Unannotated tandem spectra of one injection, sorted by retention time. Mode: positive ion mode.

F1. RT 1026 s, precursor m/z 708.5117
strong (>30%): 663.457 495.269 551.332 607.394 327.080
medium (5-30%): 383.143 439.206 708.514
weak (<5%): 521.092 219.229

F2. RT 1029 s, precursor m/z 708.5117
strong (>30%): 663.457 495.268 551.331 607.394 327.080
medium (5-30%): 439.205 383.143 708.515 399.074
weak (<5%): 621.578

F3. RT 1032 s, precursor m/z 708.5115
strong (>30%): 663.457 551.332 495.268 607.394 327.080
medium (5-30%): 708.515 383.143 439.206 126.114 615.414

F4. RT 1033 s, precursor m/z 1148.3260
strong (>30%): 355.070 359.029 371.102 299.062 285.010 356.071 303.020 429.088 360.028 430.087

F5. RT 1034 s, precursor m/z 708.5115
strong (>30%): 663.457 495.268 551.331 607.394
medium (5-30%): 327.080 383.143 439.205 708.515 656.889 498.341

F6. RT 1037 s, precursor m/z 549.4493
strong (>30%): 549.449
medium (5-30%): 148.080
weak (<5%): 456.930 148.106 404.395 290.228 120.983

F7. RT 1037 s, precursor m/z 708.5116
strong (>30%): 663.457 495.269 607.394 551.331
medium (5-30%): 327.080 439.205 383.141 708.515 300.336 132.977

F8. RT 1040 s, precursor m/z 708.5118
strong (>30%): 663.457 495.269 551.332 607.394
medium (5-30%): 327.080 439.206 383.143 708.514
weak (<5%): 473.198 379.246

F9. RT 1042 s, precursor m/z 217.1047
strong (>30%): 217.105
medium (5-30%): 148.083 148.067 109.871 117.866
weak (<5%): 98.001 148.119 148.052 180.144 64.915

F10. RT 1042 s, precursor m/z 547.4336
strong (>30%): 547.433
medium (5-30%): 148.079 148.084 148.090 148.073 148.095 148.068 148.100 148.063 381.310

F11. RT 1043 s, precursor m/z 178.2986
strong (>30%): 134.096 148.080 149.120
medium (5-30%): 121.088 169.900 79.005

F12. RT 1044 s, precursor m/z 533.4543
strong (>30%): 533.454
weak (<5%): 471.357 374.312 156.042 134.082 145.927 480.469 217.810 161.145 90.867

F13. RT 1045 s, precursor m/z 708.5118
strong (>30%): 663.457 495.268 327.080 607.394 551.332
medium (5-30%): 383.143 708.514 439.205 555.534 381.273

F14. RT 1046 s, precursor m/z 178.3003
strong (>30%): 134.096 148.079 148.085 148.090 149.120 148.074
medium (5-30%): 148.069 148.094 148.064 148.100

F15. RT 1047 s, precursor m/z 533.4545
strong (>30%): 533.454
weak (<5%): 281.102 273.860 94.927 503.918 360.043 97.925 156.874 149.855 309.371

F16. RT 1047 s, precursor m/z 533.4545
strong (>30%): 148.082
medium (5-30%): 515.615 190.965 123.102 314.845 392.424 100.123

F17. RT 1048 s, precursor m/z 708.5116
strong (>30%): 663.457 495.269 551.331 327.080 607.394
medium (5-30%): 383.142 439.205 708.513 282.089 485.527

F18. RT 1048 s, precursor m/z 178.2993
strong (>30%): 134.096 149.120
medium (5-30%): 121.089 125.151 115.944 59.026 52.964

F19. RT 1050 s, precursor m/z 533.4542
strong (>30%): 533.454
weak (<5%): 409.339 376.653 108.956 129.140 78.063 73.930

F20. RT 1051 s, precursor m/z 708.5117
strong (>30%): 663.457 607.394 495.269
medium (5-30%): 551.331 327.080 383.143 708.513 439.206 671.555
weak (<5%): 602.611

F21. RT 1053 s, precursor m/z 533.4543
strong (>30%): 533.454
medium (5-30%): 403.421
weak (<5%): 106.046 238.069 274.052 163.190 216.000 376.214 158.003 521.016

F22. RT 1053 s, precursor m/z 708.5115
strong (>30%): 663.457 327.080 495.269 607.395 551.332
medium (5-30%): 439.206 383.143 708.514 211.796 560.726

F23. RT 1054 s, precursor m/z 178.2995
strong (>30%): 134.096 149.120
medium (5-30%): 121.088 163.136 65.916 95.026 152.901 60.909 141.949 122.963

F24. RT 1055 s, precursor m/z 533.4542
strong (>30%): 533.454
weak (<5%): 518.780 502.417 193.962

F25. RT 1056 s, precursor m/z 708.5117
strong (>30%): 663.457 495.268 551.331 607.394 327.080
medium (5-30%): 439.205 383.142 708.514 271.155 156.877

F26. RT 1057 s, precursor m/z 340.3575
strong (>30%): 340.357
medium (5-30%): 148.080 311.954 148.055 88.076 230.853 141.986 248.914 116.909 89.896

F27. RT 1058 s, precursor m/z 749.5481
strong (>30%): 749.548
medium (5-30%): 148.078 148.084 148.089 148.072 148.094 148.067 389.142 399.142 733.472

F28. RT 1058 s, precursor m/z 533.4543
strong (>30%): 533.454
weak (<5%): 390.326 208.830 275.980 469.562 437.967 226.118 309.168 404.415 148.949

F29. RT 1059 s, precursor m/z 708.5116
strong (>30%): 663.457 495.269 607.394 551.331
medium (5-30%): 327.080 383.142 708.516 439.205 370.280 298.755

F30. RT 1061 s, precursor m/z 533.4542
strong (>30%): 533.454
medium (5-30%): 351.016 519.941 231.792
weak (<5%): 129.898 304.867 177.863 269.039 130.881

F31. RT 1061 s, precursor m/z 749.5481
strong (>30%): 749.548
medium (5-30%): 148.078 148.083 148.089 148.067 148.073 148.094 594.975 357.682 334.169

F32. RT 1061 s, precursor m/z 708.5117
strong (>30%): 663.457 495.268 551.332 607.394
medium (5-30%): 327.080 383.143 439.205 115.961 708.512 441.725

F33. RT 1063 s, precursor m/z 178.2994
strong (>30%): 134.096 149.120
medium (5-30%): 163.136 121.089 75.036 79.082 105.040 73.058 59.008 51.937

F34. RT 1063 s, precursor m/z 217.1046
strong (>30%): 217.105 148.082
medium (5-30%): 148.104 148.060 67.017 206.130 148.125 81.966 199.818 148.161

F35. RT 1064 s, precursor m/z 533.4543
strong (>30%): 533.454
weak (<5%): 473.131 279.784 127.874 378.044 243.809 421.136 196.211 142.005 156.933

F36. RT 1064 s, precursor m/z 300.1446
strong (>30%): 300.145
medium (5-30%): 106.065 148.080 148.086 148.070 148.075 148.096 148.090 148.101 148.065

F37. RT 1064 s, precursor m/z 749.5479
strong (>30%): 749.547 148.083 148.077 148.089
medium (5-30%): 148.071 148.066 148.094 148.061 148.100 279.785

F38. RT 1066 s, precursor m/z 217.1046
strong (>30%): 217.105
medium (5-30%): 148.083 148.111 148.148 148.049 62.033 208.067 147.862 79.994

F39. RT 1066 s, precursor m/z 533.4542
strong (>30%): 533.454
medium (5-30%): 102.022 277.106 500.054
weak (<5%): 168.891 475.780 471.437 401.806 102.024 179.021

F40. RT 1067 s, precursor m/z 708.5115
strong (>30%): 663.457 495.269 551.332 607.394
medium (5-30%): 327.080 383.143 439.206 708.512 379.448 524.775

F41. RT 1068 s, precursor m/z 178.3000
strong (>30%): 134.096
medium (5-30%): 149.120 121.088

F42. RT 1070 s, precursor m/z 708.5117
strong (>30%): 663.457 495.269 327.080 607.394
medium (5-30%): 551.332 383.143 439.206 708.516
weak (<5%): 109.041 403.049

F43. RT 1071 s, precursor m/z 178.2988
strong (>30%): 134.096
medium (5-30%): 149.120 121.088 163.135 79.879 128.024 118.876 55.060 88.938

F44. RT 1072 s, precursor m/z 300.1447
strong (>30%): 300.145
medium (5-30%): 106.065 148.082 148.076 148.088 148.093 93.057 148.070 148.065 148.099

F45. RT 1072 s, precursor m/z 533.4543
strong (>30%): 533.454
medium (5-30%): 305.363 127.166 302.696 527.947 488.987 131.988 103.940 113.138 250.892

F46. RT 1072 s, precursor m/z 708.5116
strong (>30%): 663.457 495.269 327.080 551.332 607.394
medium (5-30%): 383.143 708.514 439.205
weak (<5%): 332.663 205.851

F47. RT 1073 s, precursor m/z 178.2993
strong (>30%): 134.096 149.120
medium (5-30%): 163.136 121.089 173.922 116.926 161.921 51.943 80.884

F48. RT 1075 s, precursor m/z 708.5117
strong (>30%): 663.457 551.332 495.269 607.395
medium (5-30%): 327.080 439.206 383.143 708.514
weak (<5%): 91.949 503.145

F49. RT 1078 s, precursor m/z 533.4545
strong (>30%): 533.454
medium (5-30%): 266.807 90.114 188.951 266.122 326.682 208.011 256.296 114.003 328.737

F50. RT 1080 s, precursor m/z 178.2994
strong (>30%): 134.096 149.120
medium (5-30%): 163.135 121.089 176.214 110.124 173.119

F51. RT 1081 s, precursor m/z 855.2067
strong (>30%): 855.207 148.081
medium (5-30%): 148.075 148.087 148.070 148.092 148.064 275.901 148.098 229.851

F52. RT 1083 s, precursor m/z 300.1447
strong (>30%): 300.144
medium (5-30%): 106.065 93.057 170.189 215.782 206.911 84.027 174.168 95.860 114.862

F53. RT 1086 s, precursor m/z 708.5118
strong (>30%): 663.454 495.267 551.329 607.392 327.079
medium (5-30%): 383.141 439.203 708.512
weak (<5%): 249.186 382.709

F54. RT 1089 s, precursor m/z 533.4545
strong (>30%): 533.454
medium (5-30%): 148.078 148.110 183.886 346.942 521.520 101.945 170.201 318.064

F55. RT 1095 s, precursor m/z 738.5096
strong (>30%): 738.513 233.154 693.454 665.461 468.486 551.684 620.376 590.950 212.796 307.717

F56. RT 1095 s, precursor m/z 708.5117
strong (>30%): 663.454 495.266 551.329 607.391
medium (5-30%): 327.078 708.510 383.141 439.204
weak (<5%): 663.497 654.510

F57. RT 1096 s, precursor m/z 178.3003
strong (>30%): 134.096 148.079 148.084 148.089
medium (5-30%): 149.120 148.068 148.073 148.095 148.063 148.100

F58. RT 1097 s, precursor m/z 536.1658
strong (>30%): 299.062
medium (5-30%): 503.108 167.056 148.082 344.977 415.037 283.031 148.088 148.076 359.029

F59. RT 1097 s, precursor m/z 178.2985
strong (>30%): 134.096 149.120
medium (5-30%): 121.088 135.104 163.136 173.977

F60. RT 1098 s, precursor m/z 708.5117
strong (>30%): 663.457 495.269 607.395 551.332 327.080
medium (5-30%): 383.143 439.206 708.514
weak (<5%): 657.206 251.048

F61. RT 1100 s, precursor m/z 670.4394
strong (>30%): 625.382 513.257 569.319 457.194
medium (5-30%): 345.069 401.132 340.191 537.179 670.440 611.138

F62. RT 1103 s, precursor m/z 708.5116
strong (>30%): 663.454 495.266 607.391 551.329
medium (5-30%): 327.079 708.511 383.141 439.204
weak (<5%): 495.291 404.369

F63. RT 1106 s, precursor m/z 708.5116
strong (>30%): 663.454 495.266 551.329 607.391
medium (5-30%): 327.079 383.141 439.204 708.512
weak (<5%): 663.497 377.353

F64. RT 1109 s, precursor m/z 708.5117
strong (>30%): 663.457 495.269 551.332 607.395 327.080
medium (5-30%): 383.143 439.206 708.514
weak (<5%): 196.876 461.410

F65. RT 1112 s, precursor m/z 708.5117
strong (>30%): 663.457 607.394 495.269 551.332 327.080
medium (5-30%): 383.143 439.206 708.516
weak (<5%): 543.008 354.204

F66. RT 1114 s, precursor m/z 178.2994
strong (>30%): 134.096 149.120
medium (5-30%): 163.135 121.088 135.104

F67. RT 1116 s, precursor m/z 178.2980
strong (>30%): 134.096 149.120
medium (5-30%): 163.135 121.088 136.953 131.936 107.073 88.006 140.098 52.058

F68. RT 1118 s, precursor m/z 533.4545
strong (>30%): 533.454
medium (5-30%): 488.379 302.740 422.305 367.430 267.912 491.797 237.938 200.079 186.050

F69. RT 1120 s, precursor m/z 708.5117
strong (>30%): 663.457 495.269 551.332 607.394 327.080
medium (5-30%): 383.143 708.515 439.206 327.065
weak (<5%): 136.011

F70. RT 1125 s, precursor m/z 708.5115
strong (>30%): 663.457 495.269 551.332 607.394 327.080
medium (5-30%): 383.143 439.206 708.514 362.370 598.006

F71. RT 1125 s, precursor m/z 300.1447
strong (>30%): 300.145
medium (5-30%): 106.065 148.083 148.078 148.088 148.072 148.067 148.094 93.057 148.099

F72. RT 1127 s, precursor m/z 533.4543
strong (>30%): 533.454
medium (5-30%): 151.868 417.254 485.370
weak (<5%): 317.171 259.931 102.862 306.988 244.858 271.757

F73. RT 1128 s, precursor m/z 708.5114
strong (>30%): 663.457 495.269 327.080 551.332 607.395 383.143
medium (5-30%): 439.206 102.128 389.154 254.753

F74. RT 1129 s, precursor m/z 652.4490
strong (>30%): 609.399 539.320 538.316
medium (5-30%): 468.238 328.081 329.083 115.052 532.875 332.014 177.903

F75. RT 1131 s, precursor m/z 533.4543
strong (>30%): 533.454
medium (5-30%): 148.080 148.074 148.086 148.091 148.068 148.098 148.063 148.103 148.057

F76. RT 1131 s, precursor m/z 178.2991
strong (>30%): 134.096 149.120 163.135 121.089 110.956 91.054
medium (5-30%): 138.042 102.142 59.904 63.043

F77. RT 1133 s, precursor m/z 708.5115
strong (>30%): 663.457 495.269 327.080 607.394 551.332
medium (5-30%): 383.143 102.128 708.517 467.672 439.205

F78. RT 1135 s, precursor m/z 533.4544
strong (>30%): 533.454
medium (5-30%): 137.048 222.055 374.326 135.006 128.009 334.270

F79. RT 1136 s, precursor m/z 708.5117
strong (>30%): 663.457 495.268 551.331 607.394
medium (5-30%): 327.080 439.206 383.143 708.513 112.093 602.146

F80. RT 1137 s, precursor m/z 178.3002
strong (>30%): 134.096 149.120 60.081 91.054 52.918 89.937 75.042 60.941 60.040 141.066

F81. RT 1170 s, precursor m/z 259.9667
strong (>30%): 236.950
medium (5-30%): 259.966 176.974
weak (<5%): 254.961 206.940 224.950 190.963 218.939

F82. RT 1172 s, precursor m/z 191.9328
strong (>30%): 123.964 128.019
medium (5-30%): 64.927 105.003 146.980 100.024 148.078 148.084 105.963 106.966

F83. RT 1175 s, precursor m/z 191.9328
strong (>30%): 123.964
medium (5-30%): 128.019 64.927 146.980 148.079 148.085 105.003 100.024 105.954 148.074

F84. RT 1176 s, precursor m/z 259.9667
strong (>30%): 236.950
medium (5-30%): 176.974 259.966
weak (<5%): 254.961 206.940 224.950 218.940

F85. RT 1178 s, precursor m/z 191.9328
strong (>30%): 123.964 64.927 128.019
medium (5-30%): 148.079 100.024 148.085 105.003 68.952 146.980 148.090

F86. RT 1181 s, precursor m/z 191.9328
strong (>30%): 123.964
medium (5-30%): 64.927 146.980 146.030 128.019 118.035 105.003 105.963 154.919 123.014

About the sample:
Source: Escherichia coli
Acquired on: Orbitrap Fusion Lumos
Preparation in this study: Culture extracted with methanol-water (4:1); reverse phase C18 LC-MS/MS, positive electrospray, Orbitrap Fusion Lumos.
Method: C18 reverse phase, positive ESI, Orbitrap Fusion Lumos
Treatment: untreated
Strain: BL21(DE3)
Material: bacterial culture
Extract: methanol-water (4:1)
Genotype: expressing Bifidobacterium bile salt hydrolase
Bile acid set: unconjugated (CD)
Study: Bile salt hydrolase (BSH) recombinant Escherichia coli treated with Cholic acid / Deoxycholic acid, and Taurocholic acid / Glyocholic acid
